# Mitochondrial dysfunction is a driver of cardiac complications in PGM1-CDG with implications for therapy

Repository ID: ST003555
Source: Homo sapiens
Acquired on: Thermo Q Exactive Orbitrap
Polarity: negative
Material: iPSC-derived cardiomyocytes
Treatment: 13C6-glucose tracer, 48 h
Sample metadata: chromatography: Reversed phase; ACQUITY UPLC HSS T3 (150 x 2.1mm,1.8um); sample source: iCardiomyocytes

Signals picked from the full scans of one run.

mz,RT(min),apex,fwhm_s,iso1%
128.950,1.74,6.3e5,6,-
174.934,1.74,5.6e5,16,-
130.051,1.75,1.6e7,5,-
116.072,1.75,1.3e7,3,-
286.081,1.75,6.2e5,12,-
116.929,1.76,1.4e7,8,-
158.119,1.76,2.7e6,14,8
116.072,1.78,1.2e7,4,6
151.026,1.78,7.7e5,6,-
134.047,1.79,5.9e5,27,-
140.012,1.80,6.4e6,6,-
119.035,1.80,4.2e6,28,-
198.075,1.80,5.8e5,13,-
121.030,1.81,2.8e6,34,-
122.025,1.81,2.2e6,141,-
101.024,1.81,1.2e6,200,-
99.009,1.81,5.3e5,80,-
140.012,1.84,8.8e6,2,-
130.051,1.84,6.2e6,3,-
140.012,1.86,1.0e7,2,-
116.929,1.87,6.6e6,3,-
119.035,1.87,4.0e6,8,-
141.017,1.90,1.4e7,20,5
116.929,1.90,7.7e6,6,-
180.067,1.90,3.6e6,14,-
156.991,1.90,1.5e6,44,-
293.031,1.90,5.4e5,11,10
140.012,1.92,1.4e7,4,-
411.935,1.96,5.5e5,53,-
291.988,1.98,1.2e6,69,-
232.975,1.98,1.1e6,75,-
256.950,2.00,8.5e5,42,-
116.929,2.01,7.6e6,4,-
119.035,2.03,4.0e6,13,-
155.002,2.03,1.9e6,20,-
316.971,2.03,9.5e5,45,-
236.971,2.04,8.0e6,90,-
78.959,2.04,1.2e6,23,-
255.952,2.05,9.3e5,42,-
180.067,2.07,2.7e6,2,-
141.017,2.09,1.0e7,5,-
168.067,2.15,6.2e5,100,-
116.929,2.16,8.3e6,11,-
249.978,2.20,2.2e6,72,-
148.044,2.21,3.9e6,36,8
119.035,2.21,3.4e6,3,-
236.976,2.21,1.7e6,120,-
207.968,2.21,7.0e5,69,-
141.017,2.22,1.0e7,5,-
140.012,2.26,1.6e7,4,-
119.035,2.27,3.9e6,5,-
130.087,2.27,3.5e6,4,-
140.012,2.29,1.6e7,4,-
116.929,2.31,8.3e6,14,-
130.087,2.36,1.0e7,2,-
141.017,2.39,9.4e6,4,-
130.087,2.40,1.5e7,4,-
119.035,2.41,4.0e6,12,-
141.017,2.50,9.2e6,3,-
116.929,2.51,8.1e6,8,-
119.035,2.59,3.9e6,8,-
141.017,2.63,9.7e6,5,-
116.929,2.63,7.8e6,5,-
141.017,2.69,7.7e6,3,-
119.035,2.69,3.0e6,5,-
116.929,2.75,7.5e6,5,-
307.047,2.77,2.4e6,36,9
212.090,2.77,1.7e6,33,8
116.929,2.78,7.5e6,5,-
119.035,2.78,4.5e6,5,-
306.049,2.78,1.1e6,36,-
140.012,2.79,1.1e7,2,-
180.067,2.83,6.1e6,47,9
116.929,2.84,8.3e6,6,-
119.035,2.87,4.3e6,4,-
140.012,2.90,1.2e7,3,-
141.017,2.90,9.3e6,4,-
141.017,2.95,9.9e6,4,-
140.012,2.99,1.3e7,5,-
141.017,3.00,9.4e6,2,5
140.012,3.03,1.4e7,7,-
141.017,3.04,9.1e6,4,4
140.012,3.05,1.2e7,2,-
141.017,3.09,9.1e6,4,-
116.929,3.14,9.1e6,15,-
156.013,3.15,2.0e6,25,-
141.017,3.16,1.0e7,14,4
116.929,3.17,8.2e6,2,-
116.929,3.21,9.2e6,7,-
115.921,3.21,3.0e6,9,-
156.013,3.22,2.1e6,9,-
116.929,3.23,8.7e6,4,-
119.035,3.28,4.2e6,25,-
116.929,3.32,9.6e6,3,-
116.929,3.35,1.1e7,3,-
236.971,3.35,6.0e6,36,-
115.921,3.35,3.5e6,10,-
156.013,3.35,2.2e6,4,-
141.017,3.36,1.0e7,5,-
119.035,3.36,3.9e6,5,-
155.002,3.36,2.3e6,102,-
78.959,3.36,1.3e6,11,-
121.030,3.41,1.9e6,25,-
116.929,3.45,1.2e7,7,-
114.056,3.45,1.8e6,76,-
156.013,3.46,2.1e6,6,-
281.030,3.46,2.1e6,19,5
116.929,3.51,1.2e7,7,-
78.959,3.51,1.5e6,13,-
222.015,3.52,1.4e6,50,-
115.921,3.57,3.1e6,11,-
116.929,3.59,1.1e7,3,-
140.012,3.64,1.5e7,3,-
141.017,3.68,9.2e6,4,5
141.017,3.71,9.6e6,6,-
115.921,3.71,2.9e6,7,-
116.929,3.78,9.7e6,8,-
156.013,3.78,2.3e6,19,-
115.921,3.79,3.1e6,6,-
242.080,3.79,1.7e6,86,-
168.043,3.79,8.2e5,56,-
140.012,3.80,1.0e7,22,1
119.035,3.80,3.2e6,3,-
116.929,3.81,9.4e6,5,-
115.921,3.90,3.0e6,2,-
141.017,3.92,9.7e6,7,-
141.017,3.98,9.2e6,5,-
212.075,3.99,1.6e7,283,-
116.929,3.99,1.0e7,9,-
115.921,3.99,3.7e6,14,-
156.013,3.99,2.8e6,14,-
155.002,3.99,2.5e6,21,-
114.056,3.99,2.1e6,22,-
122.025,4.04,1.4e6,16,-
116.929,4.11,8.4e6,4,-
127.001,4.12,1.1e6,141,-
141.017,4.14,1.1e7,3,-
141.017,4.18,1.1e7,6,-
116.929,4.18,8.0e6,2,-
115.921,4.27,2.8e6,3,-
141.017,4.28,1.1e7,6,-
116.929,4.36,7.9e6,3,-
141.017,4.39,1.3e7,5,-
116.929,4.39,9.2e6,4,-
119.035,4.39,4.0e6,19,-
115.921,4.39,3.5e6,8,-
156.013,4.39,2.7e6,22,6
121.030,4.39,2.0e6,43,-
155.002,4.40,2.8e6,25,-
140.012,4.41,4.4e6,7,-
141.017,4.47,1.1e7,3,-
141.017,4.49,1.1e7,8,-
116.929,4.49,8.6e6,12,-
115.921,4.49,3.1e6,8,-
122.025,4.49,1.6e6,22,-
155.002,4.60,2.7e6,6,-
156.013,4.60,2.3e6,3,-
141.017,4.64,1.2e7,5,-
115.921,4.69,3.3e6,15,-
141.017,4.75,1.3e7,8,-
140.012,4.75,3.1e6,19,-
155.002,4.75,2.8e6,7,-
156.013,4.75,2.4e6,139,-
116.929,4.76,9.0e6,8,-
141.017,4.88,1.2e7,11,-
119.035,4.88,4.3e6,32,-
115.921,4.88,3.0e6,14,-
121.030,4.88,1.8e6,40,-
141.017,4.97,1.2e7,4,-
116.929,4.97,9.3e6,4,-
141.017,5.06,1.2e7,4,-
141.017,5.08,1.3e7,5,-
119.035,5.08,3.7e6,10,-
155.002,5.08,3.1e6,27,-
140.012,5.09,2.2e6,11,-
116.929,5.11,9.6e6,3,-
114.056,5.11,2.2e6,266,-
164.072,5.25,2.5e6,21,-
119.035,5.27,4.1e6,11,-
217.003,5.29,1.8e6,280,-
194.049,5.29,1.6e6,8,5
116.929,5.30,1.1e7,4,-
156.103,5.30,3.9e6,180,9
115.921,5.30,2.7e6,5,-
140.012,5.30,2.2e6,8,-
116.929,5.34,1.0e7,2,-
155.002,5.34,2.8e6,8,-
148.053,5.35,2.7e6,11,-
146.046,5.35,2.7e6,11,-
141.017,5.37,1.2e7,2,-
148.053,5.41,3.3e6,4,-
116.929,5.45,1.0e7,3,-
148.053,5.45,3.7e6,2,-
146.046,5.45,3.7e6,8,-
221.958,5.45,2.1e6,145,-
177.968,5.45,1.3e6,102,-
119.035,5.46,4.5e6,9,-
116.929,5.48,1.0e7,5,-
119.035,5.51,4.1e6,2,-
119.035,5.55,3.9e6,2,-
141.017,5.61,1.1e7,5,-
119.035,5.65,4.7e6,7,-
148.053,5.67,3.8e6,7,-
119.035,5.71,4.3e6,4,-
148.053,5.71,4.1e6,4,-
174.955,5.75,7.2e5,95,-
116.929,5.77,1.2e7,4,-
164.072,5.78,6.7e6,9,-
148.053,5.78,4.8e6,4,-
119.035,5.78,4.0e6,5,-
141.017,5.79,1.3e7,18,-
164.072,5.86,1.6e7,6,9
341.031,5.86,1.5e6,7,16
246.075,5.86,1.1e6,7,14
340.033,5.86,7.9e5,6,15
316.978,5.94,2.0e6,74,9
302.963,5.94,6.4e5,83,-
303.961,5.95,9.3e5,83,-
141.017,5.97,1.3e7,11,-
148.053,5.97,7.0e6,8,-
149.056,5.97,4.4e6,22,-
317.976,5.97,2.7e6,89,-
146.046,5.98,6.8e6,27,-
119.035,5.99,5.1e6,7,-
151.063,6.03,2.0e6,19,-
220.960,6.03,1.4e6,106,-
189.052,6.03,4.8e5,10,16
116.929,6.06,1.4e7,11,-
148.053,6.06,7.8e6,8,-
149.056,6.06,4.9e6,6,-
182.043,6.07,6.7e5,11,-
160.062,6.08,6.9e6,9,6
146.046,6.11,8.0e6,4,-
119.035,6.12,4.9e6,9,-
116.929,6.14,1.4e7,3,-
141.017,6.18,1.4e7,9,-
147.049,6.18,4.1e6,26,-
127.001,6.18,2.0e6,133,4
149.056,6.19,5.4e6,4,-
300.127,6.20,8.5e5,67,-
222.956,6.21,5.1e5,77,-
208.950,6.22,2.6e6,76,-
151.063,6.22,2.4e6,12,-
271.940,6.22,1.9e6,70,-
213.908,6.22,1.0e6,58,-
223.020,6.24,6.3e5,123,-
116.929,6.25,1.4e7,3,-
119.035,6.26,5.0e6,3,-
99.009,6.26,4.8e5,66,-
149.056,6.28,7.7e6,5,-
116.929,6.29,1.5e7,8,-
141.017,6.29,1.3e7,6,-
150.059,6.30,5.9e6,22,-
94.981,6.30,5.1e5,61,-
148.053,6.32,1.5e7,3,-
151.063,6.32,3.8e6,5,-
150.059,6.33,8.3e6,2,-
147.049,6.35,9.5e6,9,2
150.059,6.38,1.3e7,3,-
151.063,6.39,8.6e6,4,-
130.042,6.39,2.4e6,5,-
116.929,6.41,1.2e7,4,-
265.994,6.41,6.5e5,35,-
264.991,6.42,1.1e6,36,-
263.993,6.42,9.6e5,31,-
264.996,6.42,6.9e5,28,-
131.045,6.43,2.1e6,5,-
247.978,6.43,8.7e5,3,-
130.042,6.44,4.0e6,3,-
119.035,6.45,4.7e6,16,-
128.035,6.45,4.6e6,6,-
104.063,6.45,1.8e6,20,-
130.042,6.47,5.3e6,3,-
131.045,6.47,3.2e6,10,-
132.049,6.47,2.2e6,15,-
319.094,6.47,1.1e6,16,-
194.906,6.47,8.7e5,48,-
248.981,6.47,8.4e5,10,-
321.100,6.47,6.6e5,16,-
355.032,6.47,5.8e5,16,-
185.977,6.47,5.4e5,12,-
249.984,6.47,5.1e5,11,-
246.974,6.47,5.0e5,13,-
183.971,6.48,6.5e5,12,-
102.056,6.49,3.6e6,20,-
103.059,6.49,2.9e6,20,-
133.052,6.49,1.1e6,15,-
105.066,6.49,8.8e5,19,-
129.039,6.50,2.4e6,15,-
247.978,6.50,1.2e6,10,-
245.971,6.50,1.2e6,12,-
318.090,6.50,9.3e5,16,-
191.020,6.50,6.4e5,13,-
354.029,6.50,6.3e5,16,-
103.031,6.50,5.6e5,19,-
320.097,6.51,9.5e5,16,-
352.022,6.51,5.2e5,16,-
151.063,6.52,1.6e7,8,-
130.042,6.52,4.2e6,8,-
317.087,6.53,9.7e5,16,-
353.026,6.53,4.9e5,16,-
151.063,6.55,1.1e7,3,-
128.035,6.56,4.1e6,11,-
168.028,6.58,1.0e6,33,-
261.986,6.60,9.7e5,29,-
262.984,6.63,1.1e6,36,-
170.035,6.63,9.5e5,30,-
228.049,6.63,7.9e5,31,-
230.055,6.63,7.5e5,33,-
171.038,6.63,6.4e5,31,-
263.988,6.63,5.1e5,33,-
116.929,6.64,1.5e7,4,-
231.059,6.67,5.0e5,32,-
147.049,6.68,1.2e7,2,-
141.017,6.68,1.1e7,4,-
169.031,6.68,5.1e5,28,-
141.017,6.71,1.4e7,4,-
134.037,6.75,3.4e6,7,-
149.056,6.76,9.5e6,8,-
132.030,6.77,7.9e6,6,-
116.929,6.81,1.7e7,3,-
119.035,6.85,5.3e6,34,-
132.030,6.86,1.4e7,5,-
116.929,6.91,1.7e7,2,-
132.030,6.91,1.5e7,6,-
135.040,6.94,5.1e6,12,-
133.034,6.96,5.4e6,14,-
136.044,6.99,2.5e6,23,-
88.040,6.99,6.2e5,23,-
132.030,7.00,1.6e7,7,-
134.037,7.00,7.1e6,22,-
135.040,7.00,5.3e6,6,-
214.033,7.00,1.1e6,22,-
247.971,7.00,7.8e5,20,-
98.061,7.00,5.1e5,174,-
176.093,7.00,4.9e5,280,-
248.969,7.02,9.1e5,24,-
155.002,7.08,6.1e6,26,-
220.960,7.14,1.4e6,96,-
222.956,7.14,5.0e5,88,-
174.955,7.25,7.6e5,100,-
140.986,7.36,6.4e5,90,-
140.108,7.37,2.3e6,195,-
221.958,7.40,2.1e6,93,-
303.961,7.40,1.5e6,83,8
302.963,7.41,9.7e5,88,-
306.192,7.42,5.4e5,160,-
271.940,7.45,4.1e6,51,4
208.950,7.46,4.4e6,55,-
177.968,7.46,1.4e6,92,-
155.002,7.53,8.8e6,31,-
119.035,7.53,5.3e6,32,-
121.030,7.54,3.5e6,136,-
280.176,7.58,6.8e5,169,-
96.970,7.60,8.3e6,47,-
158.119,7.61,4.8e6,48,-
115.921,7.62,5.8e6,57,-
127.001,7.63,4.1e6,55,-
322.186,7.66,2.1e6,175,16
353.943,7.69,6.3e5,76,-
96.970,7.70,9.1e6,5,-
354.176,7.70,5.0e5,163,-
271.940,7.71,4.0e6,39,-
184.896,7.71,6.3e5,85,-
155.002,7.72,9.4e6,5,-
127.001,7.74,4.1e6,38,4
156.103,7.74,3.4e6,67,-
155.002,7.75,9.7e6,5,-
115.921,7.75,6.5e6,10,-
270.942,7.75,8.3e5,84,-
214.906,7.77,5.2e5,80,-
273.038,7.80,2.1e6,34,-
212.910,7.80,1.4e6,85,-
279.058,7.83,8.3e5,33,-
547.122,7.90,7.7e5,15,-
96.970,7.95,1.1e7,12,-
155.002,7.95,1.0e7,10,-
207.952,7.95,8.5e5,97,-
121.030,8.05,4.4e6,75,-
94.981,8.05,2.0e6,75,-
236.971,8.07,1.4e7,86,-
238.969,8.07,2.0e6,104,6
262.166,8.07,1.5e6,173,-
174.114,8.08,1.1e6,97,-
96.970,8.09,1.2e7,6,-
155.002,8.09,1.1e7,10,-
398.982,8.09,1.2e6,66,-
335.078,8.09,7.3e5,65,-
170.057,8.09,6.8e5,28,-
238.870,8.09,5.9e5,49,-
89.025,8.09,2.8e6,99,-
445.053,8.09,2.5e6,13,13
171.028,8.09,5.9e5,60,-
117.929,8.10,4.2e6,89,-
300.127,8.10,2.1e6,89,-
147.020,8.10,1.1e6,105,-
154.087,8.10,9.1e5,129,-
99.009,8.10,9.1e5,112,-
316.121,8.10,5.5e5,102,-
221.955,8.10,5.1e5,80,-
